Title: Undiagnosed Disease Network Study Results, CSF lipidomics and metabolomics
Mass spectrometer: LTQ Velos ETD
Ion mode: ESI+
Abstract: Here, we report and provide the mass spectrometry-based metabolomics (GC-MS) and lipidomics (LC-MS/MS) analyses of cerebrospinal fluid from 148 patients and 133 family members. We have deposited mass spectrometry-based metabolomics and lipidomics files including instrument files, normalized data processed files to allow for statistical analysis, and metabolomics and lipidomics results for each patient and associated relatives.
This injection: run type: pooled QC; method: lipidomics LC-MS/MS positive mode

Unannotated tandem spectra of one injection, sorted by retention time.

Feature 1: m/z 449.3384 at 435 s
[
440.4986 ... 15
433.0568 ... 4
432.1175 ... 23
431.2568 ... 100
417.3371 ... 7
414.2444 ... 4
413.3411 ... 13
408.2426 ... 5
407.3744 ... 3
406.2558 ... 3
405.3176 ... 8
404.7171 ... 4
403.3888 ... 7
393.1261 ... 36
392.1705 ... 6
391.1682 ... 13
390.0630 ... 5
389.3304 ... 21
386.8667 ... 3
385.8224 ... 3
365.2614 ... 5
361.1799 ... 6
359.3212 ... 3
349.2852 ... 7
335.2497 ... 5
318.1458 ... 3
315.1824 ... 8
291.1946 ... 6
290.1560 ... 4
282.0494 ... 3
263.2340 ... 4
235.1668 ... 3
233.0221 ... 5
149.1262 ... 3
141.1751 ... 6
123.1417 ... 6
]

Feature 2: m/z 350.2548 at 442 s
[
333.3544 ... 8
332.2941 ... 9
226.1402 ... 3
218.1312 ... 92
189.1536 ... 2
171.1052 ... 100
144.1204 ... 5
143.0909 ... 6
115.0969 ... 4
]

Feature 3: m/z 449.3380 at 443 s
[
440.4530 ... 7
432.2820 ... 12
431.3746 ... 100
421.2939 ... 5
414.2433 ... 4
413.3068 ... 17
407.3671 ... 3
405.2172 ... 8
403.4504 ... 6
393.0800 ... 35
391.1825 ... 15
390.2409 ... 5
389.2218 ... 17
387.2028 ... 4
379.3877 ... 3
377.2213 ... 3
375.4124 ... 4
369.1485 ... 3
361.3465 ... 14
352.7935 ... 4
349.3001 ... 4
335.2490 ... 3
319.3359 ... 3
315.2569 ... 6
308.3309 ... 3
305.2508 ... 4
295.2738 ... 4
291.2956 ... 3
290.2879 ... 5
289.3114 ... 3
278.2442 ... 3
273.2418 ... 7
267.0488 ... 4
231.0349 ... 4
183.0085 ... 3
123.1465 ... 3
]

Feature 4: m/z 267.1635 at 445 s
[
250.2119 ... 7
249.1870 ... 100
239.2094 ... 4
235.2971 ... 10
231.2584 ... 16
225.1042 ... 16
223.2216 ... 5
221.1778 ... 13
211.2550 ... 11
209.1202 ... 29
207.1879 ... 26
206.2324 ... 4
205.2601 ... 9
193.1809 ... 9
191.0737 ... 6
185.1131 ... 8
183.1661 ... 4
179.1782 ... 10
177.2234 ... 10
176.1769 ... 5
175.0760 ... 4
169.1269 ... 60
167.2025 ... 4
165.2132 ... 9
163.2115 ... 6
161.1622 ... 6
157.1939 ... 4
153.1652 ... 5
151.2001 ... 9
141.1829 ... 5
137.0432 ... 9
123.0658 ... 28
111.1407 ... 4
109.1361 ... 7
97.0259 ... 6
95.1287 ... 4
]

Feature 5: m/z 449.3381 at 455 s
[
432.9792 ... 6
432.1279 ... 14
431.2896 ... 100
421.3859 ... 10
414.2905 ... 5
413.2547 ... 17
409.1663 ... 5
407.3646 ... 5
405.3832 ... 8
404.4594 ... 4
402.8932 ... 5
393.0593 ... 19
392.0256 ... 4
391.1440 ... 18
390.1532 ... 4
389.2472 ... 28
387.3083 ... 7
386.2270 ... 8
361.2080 ... 15
349.4165 ... 4
345.1185 ... 4
333.2423 ... 4
321.3188 ... 5
319.1296 ... 9
315.3774 ... 6
309.2476 ... 6
291.1801 ... 13
290.1192 ... 9
277.2892 ... 4
273.2415 ... 12
263.2903 ... 3
261.1478 ... 4
257.2532 ... 7
250.2546 ... 7
222.2010 ... 4
123.0548 ... 7
]

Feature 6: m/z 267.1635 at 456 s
[
264.2673 ... 5
262.2061 ... 2
250.2723 ... 4
249.1795 ... 100
239.2148 ... 5
235.2447 ... 9
231.2777 ... 12
225.2106 ... 7
221.1610 ... 11
213.2079 ... 2
211.1957 ... 8
209.0088 ... 28
207.2361 ... 13
205.1403 ... 4
203.1384 ... 12
197.2471 ... 4
195.1437 ... 3
193.1971 ... 7
191.1568 ... 7
181.2174 ... 3
179.1525 ... 9
177.1358 ... 4
169.0718 ... 47
161.1711 ... 4
155.1327 ... 3
153.0909 ... 2
149.1875 ... 2
143.1463 ... 2
138.9534 ... 3
125.0743 ... 8
123.1122 ... 23
99.0655 ... 3
]

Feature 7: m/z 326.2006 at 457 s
[
309.3581 ... 6
308.2398 ... 11
285.2472 ... 13
284.3393 ... 2
268.1850 ... 5
267.1907 ... 100
266.2872 ... 10
]

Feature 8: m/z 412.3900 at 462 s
[
301.1417 ... 100
189.0162 ... 15
171.0058 ... 9
]

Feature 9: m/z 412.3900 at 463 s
[
403.4305 ... 2
395.2696 ... 12
394.1735 ... 10
377.2647 ... 3
370.1186 ... 3
354.2347 ... 4
353.2888 ... 2
352.2804 ... 9
301.1322 ... 100
189.0022 ... 4
171.0128 ... 8
]

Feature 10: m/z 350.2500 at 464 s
[
350.2552 ... 21
218.1577 ... 13
171.1204 ... 100
144.1207 ... 2
143.0892 ... 11
135.0840 ... 3
133.1047 ... 4
117.0732 ... 2
115.0939 ... 8
]

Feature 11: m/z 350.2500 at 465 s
[
333.2832 ... 7
332.2463 ... 7
218.1569 ... 98
171.1287 ... 100
144.0795 ... 6
143.0771 ... 5
115.0406 ... 4
]

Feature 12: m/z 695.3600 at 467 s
[
688.4886 ... 8
687.6326 ... 35
686.6808 ... 43
679.5861 ... 15
678.5907 ... 6
677.5722 ... 8
676.5255 ... 3
661.5424 ... 3
660.4053 ... 6
659.5096 ... 22
658.7580 ... 4
657.5698 ... 4
656.6448 ... 6
652.5931 ... 3
639.4559 ... 4
638.5500 ... 15
637.3881 ... 100
636.5965 ... 9
635.4866 ... 4
581.4180 ... 3
565.3500 ... 4
519.1229 ... 2
443.1558 ... 5
441.1379 ... 3
309.3246 ... 6
227.1467 ... 2
]

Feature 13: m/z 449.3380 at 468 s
[
432.4748 ... 3
431.4145 ... 49
430.2784 ... 3
417.3622 ... 100
415.4330 ... 6
414.2755 ... 2
413.4771 ... 4
403.4869 ... 18
402.4749 ... 3
394.1549 ... 5
393.0948 ... 87
391.2426 ... 7
389.2722 ... 6
337.1425 ... 2
315.3874 ... 3
263.2164 ... 2
257.2529 ... 3
239.1956 ... 2
221.1506 ... 5
148.9227 ... 2
141.1727 ... 4
]

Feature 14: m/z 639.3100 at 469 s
[
639.3134 ... 14
583.2499 ... 100
582.2476 ... 28
527.1870 ... 31
526.1845 ... 17
525.1838 ... 2
471.1243 ... 2
470.1223 ... 2
395.0919 ... 7
394.0906 ... 8
393.0866 ... 5
339.0288 ... 2
338.0276 ... 3
337.0242 ... 4
]

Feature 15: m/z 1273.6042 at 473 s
[
1005.8899 ... 5
947.2061 ... 5
916.5702 ... 5
637.3032 ... 22
624.1323 ... 5
581.2436 ... 100
525.1763 ... 45
469.1046 ... 7
413.0331 ... 7
362.7819 ... 5
354.0750 ... 5
344.0269 ... 5
]

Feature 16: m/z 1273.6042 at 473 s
[
637.3568 ... 100
581.2970 ... 36
525.2316 ... 12
]

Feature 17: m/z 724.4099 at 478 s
[
716.6403 ... 10
716.0130 ... 12
707.6154 ... 68
706.5125 ... 100
692.4551 ... 10
688.7773 ... 9
681.4355 ... 19
680.3298 ... 12
679.4412 ... 14
675.5376 ... 9
674.5052 ... 11
667.3597 ... 37
666.3789 ... 10
664.4443 ... 22
659.3654 ... 8
638.3557 ... 83
637.3047 ... 22
633.2778 ... 11
580.8468 ... 7
579.6309 ... 15
538.2692 ... 7
518.8757 ... 22
515.6985 ... 13
481.2913 ... 8
431.1702 ... 7
427.3077 ... 12
421.2198 ... 13
409.0125 ... 11
388.0892 ... 15
371.3398 ... 13
369.2545 ... 11
367.3473 ... 6
318.2363 ... 24
284.7582 ... 14
205.1148 ... 9
197.0726 ... 20
]

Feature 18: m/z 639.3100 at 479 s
[
639.3135 ... 16
583.2506 ... 100
582.2484 ... 23
527.1878 ... 30
526.1852 ... 15
525.1803 ... 3
471.1247 ... 3
395.0926 ... 7
394.0909 ... 8
393.0878 ... 5
339.0293 ... 3
338.0280 ... 3
337.0247 ... 3
]

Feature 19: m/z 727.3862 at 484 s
[
727.3918 ... 5
671.3427 ... 3
670.3371 ... 33
669.3335 ... 100
614.2748 ... 23
613.2703 ... 87
558.2117 ... 4
557.2075 ... 23
370.1871 ... 6
369.1836 ... 44
313.1213 ... 8
283.1093 ... 3
181.0266 ... 3
133.0861 ... 5
]

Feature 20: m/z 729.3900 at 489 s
[
671.3399 ... 58
670.3366 ... 100
669.3325 ... 20
657.7171 ... 5
615.2748 ... 30
614.2747 ... 93
613.2725 ... 29
558.2130 ... 18
557.2096 ... 12
526.3798 ... 5
508.8239 ... 6
459.9420 ... 6
420.7249 ... 5
371.1926 ... 8
370.1869 ... 33
369.1817 ... 31
338.1763 ... 5
292.9049 ... 5
219.1196 ... 4
188.0872 ... 5
152.0191 ... 5
]

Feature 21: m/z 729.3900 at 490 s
[
711.6943 ... 3
671.3386 ... 15
670.3637 ... 100
669.4147 ... 18
]

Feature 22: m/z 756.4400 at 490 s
[
756.4402 ... 13
669.3335 ... 100
613.2710 ... 49
557.1993 ... 8
549.7396 ... 3
525.1591 ... 4
369.1835 ... 13
366.9247 ... 3
359.9099 ... 3
332.9034 ... 3
251.9394 ... 3
133.0861 ... 17
94.9102 ... 3
]

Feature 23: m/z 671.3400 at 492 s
[
671.3397 ... 36
615.2768 ... 65
614.2743 ... 100
613.2693 ... 12
559.2138 ... 32
558.2115 ... 57
557.2075 ... 15
502.1498 ... 3
384.2031 ... 3
383.1986 ... 2
371.1895 ... 30
370.1869 ... 94
369.1838 ... 69
354.1914 ... 2
340.1764 ... 3
315.1263 ... 7
314.1243 ... 25
313.1209 ... 26
284.1135 ... 8
283.1100 ... 11
246.0979 ... 6
245.0947 ... 8
228.0508 ... 2
227.0476 ... 3
189.0319 ... 5
182.0298 ... 6
181.0266 ... 24
]

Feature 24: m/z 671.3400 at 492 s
[
615.2534 ... 39
614.4232 ... 100
613.7159 ... 24
559.3475 ... 3
558.2534 ... 6
370.2252 ... 5
369.2243 ... 4
]

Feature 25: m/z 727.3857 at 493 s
[
669.3339 ... 100
613.2698 ... 77
557.2098 ... 14
436.3353 ... 6
369.1829 ... 32
355.2807 ... 6
259.2091 ... 4
233.9400 ... 6
227.2357 ... 5
172.8824 ... 5
]

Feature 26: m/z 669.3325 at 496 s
[
669.3339 ... 44
613.2707 ... 99
557.2075 ... 56
501.1462 ... 4
383.1993 ... 3
369.1838 ... 100
353.1884 ... 3
339.1727 ... 3
313.1209 ... 30
283.1101 ... 12
245.0945 ... 7
227.0477 ... 3
189.0318 ... 3
181.0266 ... 17
]

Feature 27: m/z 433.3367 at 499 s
[
415.3299 ... 3
414.3221 ... 2
373.3165 ... 23
372.3101 ... 6
223.1388 ... 60
206.1119 ... 97
205.1058 ... 100
204.0997 ... 6
192.0964 ... 4
191.1124 ... 9
190.1062 ... 3
164.1013 ... 4
163.1173 ... 66
163.0955 ... 4
162.1111 ... 19
136.1064 ... 4
134.0907 ... 4
133.0846 ... 3
]

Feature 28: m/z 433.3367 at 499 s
[
415.3866 ... 14
414.3704 ... 10
401.3528 ... 61
400.3759 ... 22
373.3222 ... 15
372.3571 ... 5
223.1476 ... 100
206.1447 ... 12
205.1693 ... 14
]

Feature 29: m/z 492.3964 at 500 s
[
433.2729 ... 100
392.2328 ... 28
369.7327 ... 22
335.8503 ... 23
310.9401 ... 25
304.0208 ... 25
281.0681 ... 21
281.0399 ... 24
279.9535 ... 24
275.1927 ... 24
270.9296 ... 25
197.0813 ... 28
163.0179 ... 31
154.9013 ... 25
148.0758 ... 23
113.9751 ... 22
111.0743 ... 21
]

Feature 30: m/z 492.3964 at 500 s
[
484.1034 ... 23
483.1330 ... 100
475.2953 ... 40
474.3118 ... 33
473.3112 ... 24
466.8391 ... 7
463.5554 ... 5
457.3379 ... 9
456.5169 ... 4
455.3013 ... 8
451.1704 ... 4
447.3466 ... 21
446.2818 ... 4
435.0935 ... 7
434.3085 ... 30
433.2980 ... 31
432.3657 ... 16
431.4094 ... 10
422.2417 ... 4
419.3254 ... 4
418.3423 ... 5
407.3206 ... 6
404.3747 ... 8
400.4850 ... 5
389.3563 ... 4
373.2245 ... 6
361.3278 ... 5
353.3267 ... 4
347.0580 ... 4
317.1769 ... 6
265.9008 ... 3
265.1981 ... 5
210.9635 ... 7
183.1457 ... 4
157.1431 ... 4
113.1381 ... 5
]

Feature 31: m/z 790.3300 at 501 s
[
772.6503 ... 2
734.3152 ... 42
678.2592 ... 68
637.3578 ... 100
622.1833 ... 5
581.2523 ... 25
]

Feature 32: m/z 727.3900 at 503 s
[
695.4221 ... 4
685.8941 ... 4
671.2768 ... 37
669.3347 ... 45
638.9293 ... 4
615.2111 ... 14
613.2712 ... 23
600.5952 ... 4
561.9391 ... 4
427.1890 ... 100
371.1274 ... 18
369.1830 ... 8
357.0881 ... 4
239.0312 ... 14
236.1787 ... 4
201.0105 ... 4
133.0869 ... 4
123.9187 ... 4
]

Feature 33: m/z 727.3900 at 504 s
[
719.1801 ... 4
718.3363 ... 13
717.4169 ... 3
710.5601 ... 5
709.5482 ... 10
708.8270 ... 3
691.3969 ... 3
683.4451 ... 2
671.2941 ... 55
670.0707 ... 3
669.3833 ... 100
668.7510 ... 12
667.2628 ... 8
645.2158 ... 3
641.9387 ... 3
615.3374 ... 3
555.3232 ... 2
427.1749 ... 28
]

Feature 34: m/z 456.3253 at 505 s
[
439.3435 ... 100
438.3214 ... 50
398.2582 ... 32
397.0612 ... 29
396.0697 ... 30
371.2138 ... 52
]

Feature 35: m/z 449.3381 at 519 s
[
440.4770 ... 5
433.2147 ... 5
432.3223 ... 24
431.2553 ... 100
421.3132 ... 4
417.1989 ... 5
414.3235 ... 5
413.3758 ... 12
407.2442 ... 5
405.0637 ... 10
403.4389 ... 8
393.1169 ... 6
391.2192 ... 18
390.2542 ... 4
389.1396 ... 30
387.1953 ... 9
386.1270 ... 4
385.2233 ... 4
379.4059 ... 6
373.2952 ... 5
361.3119 ... 5
349.3210 ... 6
337.0851 ... 5
315.2136 ... 9
309.1839 ... 5
308.1906 ... 6
307.0620 ... 5
305.2099 ... 5
291.1930 ... 8
290.1720 ... 6
289.2776 ... 4
287.2403 ... 4
277.2668 ... 4
257.3234 ... 6
221.2715 ... 4
141.1817 ... 7
]

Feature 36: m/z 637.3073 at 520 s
[
637.3055 ... 12
581.2440 ... 100
525.1811 ... 44
469.1179 ... 5
393.0875 ... 20
337.0247 ... 10
]

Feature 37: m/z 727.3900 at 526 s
[
718.8148 ... 25
718.1219 ... 10
710.5825 ... 21
709.4499 ... 34
708.4421 ... 8
701.3671 ... 5
692.5649 ... 6
691.5748 ... 5
689.3130 ... 6
683.5282 ... 10
674.4561 ... 4
671.3226 ... 29
669.4034 ... 100
668.3643 ... 8
667.3081 ... 24
651.5954 ... 7
646.6378 ... 4
645.5060 ... 5
641.8810 ... 12
639.5615 ... 5
638.5938 ... 5
629.3914 ... 5
627.7695 ... 6
613.2714 ... 7
597.5056 ... 8
595.7155 ... 6
565.5317 ... 7
553.4332 ... 5
510.5253 ... 7
454.9324 ... 6
445.2245 ... 6
427.2785 ... 11
425.2910 ... 7
383.3422 ... 4
309.3314 ... 4
250.9976 ... 5
]

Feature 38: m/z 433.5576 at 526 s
[
133.0833 ... 100
114.0665 ... 4
91.0612 ... 2
]

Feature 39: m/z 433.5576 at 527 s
[
416.2349 ... 5
415.3083 ... 10
387.3853 ... 3
373.2083 ... 2
320.8794 ... 2
223.1369 ... 3
133.0709 ... 100
114.0523 ... 5
91.0739 ... 3
]

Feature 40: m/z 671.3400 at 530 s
[
671.3392 ... 32
615.2767 ... 61
614.2740 ... 100
613.2692 ... 12
559.2138 ... 27
558.2112 ... 55
557.2084 ... 15
502.1490 ... 3
384.2024 ... 4
371.1896 ... 29
370.1868 ... 91
369.1837 ... 65
354.1920 ... 3
353.1889 ... 2
340.1768 ... 2
339.1723 ... 3
315.1263 ... 7
314.1240 ... 23
313.1209 ... 24
285.1154 ... 2
284.1135 ... 8
283.1104 ... 10
246.0981 ... 4
245.0945 ... 8
227.0472 ... 3
189.0316 ... 3
182.0303 ... 6
181.0266 ... 24
]
